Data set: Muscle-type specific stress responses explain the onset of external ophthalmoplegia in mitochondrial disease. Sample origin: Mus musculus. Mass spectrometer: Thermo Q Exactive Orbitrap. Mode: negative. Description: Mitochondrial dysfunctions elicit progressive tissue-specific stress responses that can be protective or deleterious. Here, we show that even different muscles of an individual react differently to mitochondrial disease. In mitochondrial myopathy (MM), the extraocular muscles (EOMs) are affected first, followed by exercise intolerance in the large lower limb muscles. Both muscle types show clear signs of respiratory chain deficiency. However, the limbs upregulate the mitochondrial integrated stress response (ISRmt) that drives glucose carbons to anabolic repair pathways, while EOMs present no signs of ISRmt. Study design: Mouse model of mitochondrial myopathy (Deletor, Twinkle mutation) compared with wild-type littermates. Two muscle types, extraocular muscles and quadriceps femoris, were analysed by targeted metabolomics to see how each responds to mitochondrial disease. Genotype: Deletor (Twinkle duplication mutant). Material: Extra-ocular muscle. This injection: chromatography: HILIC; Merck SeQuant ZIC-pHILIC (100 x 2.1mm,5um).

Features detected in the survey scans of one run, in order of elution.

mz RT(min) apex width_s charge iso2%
91.022 8.94 8.9e5 61 - -
376.118 8.94 1.8e5 6 - -
143.046 8.96 2.0e5 14 - -
116.072 8.98 5.7e6 15 1 -
78.919 8.98 7.0e5 16 - -
233.078 8.98 3.3e5 13 - -
213.078 8.98 2.4e5 15 - -
270.946 8.98 2.4e5 16 - -
80.917 9.00 8.6e5 14 - -
142.917 9.00 4.4e5 14 - -
117.020 9.00 2.3e5 13 - -
140.919 9.02 5.1e5 13 - -
166.018 9.02 4.5e5 14 - -
73.030 9.02 2.1e5 8 - -
313.004 9.04 2.7e5 8 - -
315.002 9.04 2.5e5 11 - -
215.093 9.06 2.9e5 14 - -
103.040 9.06 1.6e5 7 - -
784.154 9.08 3.3e5 8 - -
391.572 9.10 4.6e5 7 - -
129.092 9.10 1.5e5 8 - -
60.990 9.11 1.7e6 9 - -
216.088 9.11 3.2e5 12 - -
240.040 9.13 3.6e5 11 - -
62.013 9.15 3.2e5 12 - -
269.249 9.15 2.8e5 19 - -
168.078 9.17 5.2e5 9 - -
136.033 9.19 2.3e5 11 - -
252.066 9.25 4.3e5 8 - -
292.544 9.25 3.5e5 7 - -
586.096 9.27 4.1e5 13 - -
114.056 9.31 2.5e6 6 - -
60.980 9.33 2.0e6 7 - -
283.068 9.33 4.1e5 9 - -
114.056 9.37 2.9e6 7 - -
151.061 9.37 8.8e5 9 - -
187.109 9.37 3.6e5 5 - -
187.038 9.39 1.1e6 12 - -
208.986 9.39 4.7e5 29 - -
189.035 9.39 4.6e5 10 - -
213.078 9.39 2.6e5 17 - -
181.029 9.41 1.5e6 15 - -
287.052 9.41 6.5e5 9 - -
217.108 9.41 3.0e5 10 - -
59.025 9.43 2.5e5 20 - -
226.996 9.44 1.7e6 34 - -
60.997 9.44 1.4e6 6 - -
228.993 9.44 7.1e5 33 - -
163.025 9.44 3.8e5 13 - -
282.084 9.46 8.4e5 12 - -
132.868 9.46 3.1e5 47 - -
173.082 9.48 1.0e6 9 - -
174.041 9.50 6.1e5 15 - -
318.061 9.50 3.2e5 15 - -
226.012 9.50 3.0e5 30 - -
180.067 9.52 5.3e6 13 1 -
246.057 9.52 3.5e5 30 - -
189.004 9.52 2.8e5 23 - -
62.997 9.56 5.3e6 10 - -
60.991 9.56 3.6e6 6 - -
197.022 9.56 6.1e5 8 - -
359.048 9.56 6.0e5 12 - -
137.034 9.56 2.7e5 12 - -
303.058 9.58 6.3e5 9 - -
164.039 9.58 6.2e5 9 - -
211.001 9.58 4.3e5 10 - -
202.998 9.58 3.4e5 12 - -
305.045 9.58 3.2e5 17 - -
62.013 9.58 2.1e5 19 - -
96.945 9.58 1.4e5 14 - -
61.006 9.60 2.6e6 6 - -
335.050 9.60 1.5e6 9 - -
60.998 9.60 1.4e6 23 - -
413.072 9.60 4.6e5 6 - -
168.018 9.60 3.8e5 12 - -
377.059 9.60 3.6e5 9 - -
158.082 9.60 1.6e5 10 - -
203.093 9.62 5.0e5 13 - -
250.982 9.62 3.6e5 6 - -
217.108 9.62 2.2e5 8 - -
86.025 9.62 2.0e5 8 - -
297.243 9.62 1.7e5 10 - -
173.009 9.64 1.4e6 27 - -
201.077 9.64 5.1e5 12 - -
134.895 9.64 3.1e5 30 - -
61.005 9.66 5.3e6 6 - -
245.043 9.66 4.7e6 13 - -
70.946 9.66 3.8e5 10 - -
72.943 9.66 3.4e5 13 - -
223.102 9.66 3.4e5 16 - -
185.022 9.66 1.8e5 6 - -
143.071 9.66 1.6e5 8 - -
96.995 9.66 1.3e5 8 - -
232.051 9.68 2.9e5 8 - -
73.030 9.68 2.8e5 10 - -
260.114 9.68 2.6e5 16 - -
154.869 9.68 2.2e5 14 - -
248.054 9.68 1.6e5 12 - -
196.075 9.70 4.6e6 10 1 36
146.082 9.70 2.4e6 10 1 -
